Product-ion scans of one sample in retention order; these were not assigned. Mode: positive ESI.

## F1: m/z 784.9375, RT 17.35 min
(600.3314, 100.0)
(599.5793, 59.2)
(765.7149, 56.1)
(779.4536, 54.1)
(319.0057, 53.1)
(778.4341, 51.8)
(779.7263, 49.3)
(617.3502, 46.8)
(601.3457, 46.3)
(722.4315, 46.2)
(741.8698, 46.1)
(599.2925, 45.5)
(609.4279, 42.1)
(737.3644, 41.4)
(523.2523, 41.1)
(741.4918, 39.8)
(577.3668, 39.4)
(354.0982, 38.6)

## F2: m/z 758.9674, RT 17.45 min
(573.5553, 100.0)
(739.6235, 89.6)
(323.9316, 80.2)
(714.5007, 70.9)
(739.1584, 70.2)
(619.4987, 69.4)
(739.3948, 68.4)
(571.3969, 67.4)
(604.4933, 67.2)
(502.7051, 60.8)
(757.1931, 59.1)
(698.4454, 57.9)
(428.8686, 55.3)
(523.2410, 53.1)
(733.4282, 51.7)
(367.0326, 50.4)
(694.3468, 50.1)
(717.6784, 48.6)

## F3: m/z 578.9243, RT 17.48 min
(560.3767, 100.0)
(561.4301, 38.7)
(561.5840, 12.6)
(561.1346, 10.5)
(264.9964, 9.3)
(263.1469, 8.8)
(560.6317, 8.5)
(558.2412, 8.1)
(555.0563, 6.3)
(562.4017, 6.0)
(266.1783, 5.8)
(239.2022, 5.5)
(314.0974, 5.4)
(221.1014, 5.3)
(389.0530, 5.2)
(377.0219, 5.1)
(411.9282, 4.8)
(340.8653, 4.7)

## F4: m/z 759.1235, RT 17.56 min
(739.4838, 100.0)
(744.1472, 95.6)
(575.5820, 90.1)
(266.8572, 77.6)
(660.4147, 72.2)
(738.4919, 71.8)
(734.0225, 63.2)
(355.0099, 53.5)
(437.1298, 52.8)
(713.5386, 52.1)
(501.1497, 50.6)
(573.5604, 48.7)
(391.0846, 47.4)
(503.6801, 47.4)
(324.8356, 44.9)
(654.8657, 44.4)
(692.0229, 43.3)
(710.5848, 41.3)

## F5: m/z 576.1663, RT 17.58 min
(319.0414, 100.0)
(323.9291, 84.4)
(562.2411, 71.0)
(265.0625, 70.8)
(313.0532, 68.9)
(262.9938, 49.6)
(401.3344, 49.2)
(556.8967, 47.7)
(557.8656, 47.6)
(376.0533, 44.2)
(335.1469, 42.6)
(307.2092, 42.1)
(529.1783, 41.1)
(478.0214, 38.2)
(193.0324, 35.7)
(389.1785, 35.7)
(215.1156, 32.8)
(570.8653, 32.7)

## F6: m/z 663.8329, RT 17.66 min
(607.3098, 100.0)
(551.2301, 80.0)
(552.1982, 40.4)
(608.3252, 29.1)
(495.1541, 21.5)
(496.1543, 14.0)
(549.3220, 4.7)
(442.4283, 3.6)
(606.7535, 2.5)
(553.8735, 2.4)
(553.1816, 2.2)
(635.9980, 2.1)
(449.0650, 1.9)
(438.8059, 1.9)
(236.0532, 1.6)
(240.1782, 1.6)
(609.0226, 1.6)
(450.0844, 1.6)

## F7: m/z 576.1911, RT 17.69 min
(263.1469, 100.0)
(542.8770, 99.4)
(186.9281, 68.9)
(533.7717, 64.3)
(313.1495, 63.3)
(334.1788, 58.2)
(492.5216, 57.4)
(245.1473, 50.8)
(526.1787, 46.0)
(519.9597, 43.3)
(210.8343, 42.7)
(538.4590, 42.2)
(556.3372, 38.0)
(532.8972, 36.7)
(469.4159, 30.6)
(510.1976, 28.8)
(246.9666, 28.1)
(265.2089, 27.8)

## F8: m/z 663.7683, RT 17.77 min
(551.2192, 100.0)
(607.3151, 99.7)
(608.3098, 50.8)
(552.2400, 46.7)
(495.1905, 41.2)
(496.1042, 17.6)
(647.3281, 8.1)
(551.7627, 5.4)
(550.2192, 4.4)
(337.0026, 4.0)
(549.2467, 3.6)
(614.3494, 2.9)
(644.0797, 2.7)
(648.4509, 2.5)
(238.0842, 2.4)
(597.7736, 2.1)
(336.0078, 2.0)
(612.6227, 1.9)

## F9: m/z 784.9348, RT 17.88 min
(742.5535, 100.0)
(553.4279, 83.1)
(736.3014, 76.6)
(765.5066, 75.1)
(525.2098, 69.0)
(761.4911, 62.6)
(766.7195, 61.3)
(390.3675, 56.2)
(511.0708, 55.8)
(576.3679, 55.1)
(739.3010, 52.9)
(723.3990, 51.7)
(520.1932, 51.1)
(652.3045, 50.5)
(736.9003, 50.3)
(745.4672, 47.7)
(522.1808, 47.6)
(510.1467, 47.5)

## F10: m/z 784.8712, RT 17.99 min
(686.4600, 100.0)
(736.2980, 90.5)
(754.6660, 86.9)
(511.1467, 80.0)
(753.7717, 70.9)
(739.0600, 63.0)
(739.2478, 56.6)
(765.7434, 50.7)
(474.1616, 49.3)
(707.4254, 43.8)
(512.2731, 37.5)
(711.5857, 36.7)
(612.3656, 34.9)
(503.1468, 34.4)
(685.4307, 34.2)
(504.1769, 31.9)
(525.6611, 31.5)
(777.3651, 31.1)

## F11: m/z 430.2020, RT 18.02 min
(309.9541, 100.0)
(402.0499, 43.0)
(404.0405, 38.2)
(239.9589, 28.2)
(311.0057, 27.5)
(384.9513, 21.4)
(410.1277, 20.9)
(383.9321, 18.2)
(412.1592, 16.7)
(413.1357, 13.3)
(268.8029, 10.8)
(405.3825, 10.2)
(408.7390, 9.5)
(237.0526, 9.0)
(367.1157, 8.6)
(307.9159, 8.5)
(260.9591, 8.2)
(389.2420, 7.8)

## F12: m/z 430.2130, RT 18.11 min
(309.9495, 100.0)
(311.0256, 30.1)
(401.7535, 24.8)
(383.9209, 24.5)
(402.1373, 23.1)
(412.1530, 22.8)
(384.9583, 12.2)
(402.7920, 12.1)
(219.9016, 12.0)
(338.0125, 11.6)
(253.8459, 11.5)
(359.0217, 11.2)
(263.8969, 10.1)
(400.7154, 9.7)
(348.9600, 9.6)
(211.8655, 9.4)
(291.9908, 9.4)
(299.9969, 8.6)

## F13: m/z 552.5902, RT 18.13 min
(361.6877, 100.0)
(491.1388, 35.4)
(492.4279, 34.3)
(365.9593, 30.2)
(496.0809, 28.2)
(503.5557, 27.2)
(475.3060, 26.7)
(523.1191, 25.5)
(506.6515, 25.5)
(522.8579, 25.1)
(495.0913, 24.2)
(359.6783, 20.1)
(520.4947, 16.6)
(490.5730, 16.6)
(524.0869, 16.5)
(474.5666, 16.3)
(493.6041, 16.2)
(362.7256, 15.9)

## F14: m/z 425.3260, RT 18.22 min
(310.0557, 100.0)
(311.0199, 20.4)
(383.8082, 16.5)
(401.9249, 15.5)
(307.9734, 13.9)
(423.1047, 13.8)
(408.0096, 13.7)
(409.2660, 12.0)
(420.1995, 11.7)
(403.1036, 11.7)
(402.7951, 11.1)
(404.8973, 10.7)
(381.9624, 10.5)
(403.9245, 10.1)
(337.7407, 9.5)
(239.8875, 9.3)
(419.7384, 8.7)
(211.8655, 8.6)

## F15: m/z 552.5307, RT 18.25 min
(361.6760, 100.0)
(493.8938, 84.8)
(518.2408, 75.2)
(494.6051, 57.9)
(492.1784, 57.6)
(523.0223, 55.0)
(495.8387, 54.7)
(504.5409, 53.5)
(491.3741, 50.2)
(476.6781, 49.9)
(362.7945, 46.8)
(509.1785, 45.6)
(534.1808, 44.9)
(490.1158, 44.3)
(469.8968, 43.2)
(479.1169, 39.9)
(503.5219, 39.5)
(473.8161, 38.5)

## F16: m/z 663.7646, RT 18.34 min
(607.2783, 100.0)
(551.1981, 80.4)
(495.1052, 25.9)
(552.1924, 22.7)
(608.3486, 18.3)
(496.1948, 16.6)
(647.3517, 12.4)
(648.3651, 8.0)
(608.7968, 7.5)
(649.2650, 3.2)
(549.2999, 2.8)
(304.8657, 2.5)
(550.1472, 2.3)
(490.0372, 2.1)
(439.0217, 1.9)
(521.8982, 1.8)
(334.0843, 1.7)
(569.7647, 1.7)

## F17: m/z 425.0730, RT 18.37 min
(309.9651, 100.0)
(310.9793, 30.8)
(402.0263, 25.1)
(406.2031, 19.0)
(403.1066, 16.1)
(403.8589, 15.9)
(409.7405, 12.4)
(402.8197, 10.2)
(405.3050, 10.1)
(405.7539, 8.6)
(401.0879, 8.5)
(418.8969, 7.5)
(404.0300, 7.4)
(384.0121, 7.2)
(338.0841, 7.1)
(398.0847, 6.5)
(339.9658, 6.1)
(239.8425, 6.1)

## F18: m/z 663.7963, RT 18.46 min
(607.3130, 100.0)
(551.2601, 83.0)
(608.2878, 35.7)
(495.1718, 28.4)
(552.2315, 26.7)
(647.3105, 19.3)
(496.2038, 14.7)
(551.9685, 8.6)
(648.3396, 4.1)
(606.7789, 3.7)
(549.1421, 3.5)
(609.2679, 2.5)
(585.7408, 2.5)
(607.9016, 2.2)
(640.1159, 2.1)
(591.3683, 2.0)
(354.0529, 1.9)
(575.2180, 1.9)

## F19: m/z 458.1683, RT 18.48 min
(337.9749, 100.0)
(339.0072, 64.0)
(335.9586, 28.0)
(412.1468, 25.9)
(429.8831, 24.4)
(337.0081, 21.1)
(393.9714, 16.4)
(433.0221, 15.7)
(377.8978, 14.4)
(254.0769, 13.2)
(412.9436, 13.1)
(433.3708, 11.8)
(211.8654, 11.7)
(425.3538, 11.4)
(395.0854, 9.5)
(225.8964, 8.9)
(402.1473, 8.1)
(437.8986, 8.0)

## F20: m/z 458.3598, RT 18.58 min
(338.1086, 100.0)
(411.9313, 61.2)
(434.2281, 45.8)
(454.6811, 35.9)
(430.2639, 32.3)
(309.1787, 25.5)
(430.8732, 24.5)
(366.1792, 23.2)
(239.9093, 22.7)
(412.9535, 21.5)
(297.3040, 21.5)
(390.8030, 20.1)
(429.3659, 18.6)
(282.0425, 15.8)
(444.5192, 15.6)
(394.1076, 15.1)
(435.1786, 14.8)
(432.1549, 14.8)

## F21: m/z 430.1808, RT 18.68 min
(309.9881, 100.0)
(412.1497, 26.5)
(402.2840, 23.3)
(311.0442, 21.8)
(402.8619, 21.6)
(404.3528, 19.4)
(403.3088, 14.2)
(383.7198, 11.3)
(268.0806, 11.1)
(401.9136, 10.8)
(405.3398, 10.0)
(334.0811, 9.4)
(385.1509, 9.2)
(289.9305, 8.9)
(206.0073, 8.6)
(384.0190, 8.4)
(403.9111, 8.4)
(411.1357, 7.9)

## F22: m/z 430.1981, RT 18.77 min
(309.9880, 100.0)
(402.1007, 16.8)
(384.0400, 16.2)
(412.1374, 15.1)
(402.9251, 13.4)
(412.9738, 13.0)
(402.3920, 12.6)
(403.1573, 11.1)
(406.4064, 11.0)
(403.7929, 9.1)
(407.0532, 8.5)
(407.2838, 8.3)
(365.9576, 8.3)
(386.9289, 8.2)
(400.2432, 7.5)
(211.9237, 7.5)
(226.0038, 7.4)
(310.8984, 7.2)

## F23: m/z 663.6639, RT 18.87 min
(607.2978, 100.0)
(551.1973, 96.1)
(495.0928, 32.8)
(608.3973, 22.9)
(552.1606, 20.5)
(496.0992, 17.0)
(647.2762, 7.8)
(648.4288, 5.9)
(598.1780, 5.0)
(644.8771, 4.7)
(333.9735, 4.5)
(633.8965, 3.6)
(552.3192, 3.2)
(499.7720, 2.7)
(606.2775, 2.6)
(550.0227, 2.6)
(551.6306, 2.5)
(439.0462, 2.4)

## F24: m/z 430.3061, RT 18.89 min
(310.0061, 100.0)
(383.9989, 41.2)
(412.0943, 24.9)
(310.9158, 23.6)
(308.0034, 21.8)
(403.0327, 20.3)
(404.1104, 19.6)
(211.8577, 18.2)
(385.0040, 18.0)
(382.9926, 17.6)
(411.8360, 17.3)
(191.8607, 16.2)
(198.9277, 13.1)
(402.2959, 12.2)
(239.9831, 12.2)
(366.1736, 12.1)
(402.8290, 11.0)
(350.9905, 10.3)

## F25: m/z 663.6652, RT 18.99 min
(551.2375, 100.0)
(607.2801, 86.7)
(495.0856, 31.2)
(552.2117, 26.6)
(496.0521, 16.9)
(608.2538, 12.2)
(647.4624, 6.2)
(478.8979, 4.9)
(648.2897, 4.5)
(489.4305, 3.7)
(620.2406, 3.6)
(606.2236, 3.0)
(589.8044, 2.9)
(647.2057, 2.5)
(494.4901, 2.3)
(456.9590, 2.2)
(549.2318, 2.1)
(654.8975, 2.0)

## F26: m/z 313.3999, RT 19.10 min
(257.1177, 100.0)
(123.0904, 63.5)
(173.1899, 60.6)
(276.8682, 43.0)
(240.1155, 22.1)
(109.1467, 21.9)
(258.0900, 21.2)
(102.9703, 18.4)
(111.0300, 18.0)
(137.0810, 15.9)
(219.0530, 15.2)
(136.9011, 12.1)
(136.0839, 11.9)
(135.0255, 10.3)
(215.1142, 7.5)
(172.8922, 4.6)
(239.1421, 2.7)
(165.1116, 2.1)

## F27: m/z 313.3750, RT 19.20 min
(109.0433, 100.0)
(123.0898, 98.8)
(257.1073, 86.5)
(296.1158, 61.1)
(165.1528, 51.9)
(188.0532, 45.7)
(201.1119, 38.8)
(221.2092, 27.0)
(136.9832, 27.0)
(213.9860, 24.0)
(159.0532, 23.8)
(121.0547, 22.9)
(103.0217, 19.1)
(238.8850, 17.7)
(289.7192, 17.7)
(205.1159, 15.3)
(215.0528, 14.0)
(127.0222, 12.7)

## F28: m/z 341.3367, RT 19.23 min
(285.0912, 100.0)
(269.0220, 61.6)
(107.0530, 56.6)
(121.0950, 54.2)
(203.1778, 42.4)
(137.1155, 42.4)
(122.9706, 39.2)
(126.9589, 39.0)
(110.9289, 37.8)
(151.1311, 30.7)
(109.0565, 29.8)
(245.1470, 27.7)
(125.0846, 26.7)
(155.0796, 22.7)
(149.1154, 20.8)
(197.2093, 18.3)
(144.9588, 16.5)
(227.0213, 14.7)

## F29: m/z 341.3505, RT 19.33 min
(242.9908, 100.0)
(285.1182, 75.6)
(249.2717, 64.2)
(123.0981, 57.6)
(299.8967, 44.7)
(211.1252, 40.7)
(137.0019, 39.9)
(321.0530, 34.2)
(112.0843, 33.5)
(215.0985, 32.3)
(173.1469, 31.2)
(109.0047, 26.8)
(266.7432, 26.8)
(329.0225, 25.6)
(266.0841, 24.0)
(308.9973, 23.2)
(311.9591, 21.9)
(267.1210, 19.6)

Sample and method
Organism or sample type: Fungi
Acquired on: amaZon X
Preparation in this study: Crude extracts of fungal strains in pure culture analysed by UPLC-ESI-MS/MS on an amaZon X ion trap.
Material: crude extract of pure fungal culture
Method: UPLC-ESI-MS/MS, amaZon X
Setting: root endosphere isolate
Data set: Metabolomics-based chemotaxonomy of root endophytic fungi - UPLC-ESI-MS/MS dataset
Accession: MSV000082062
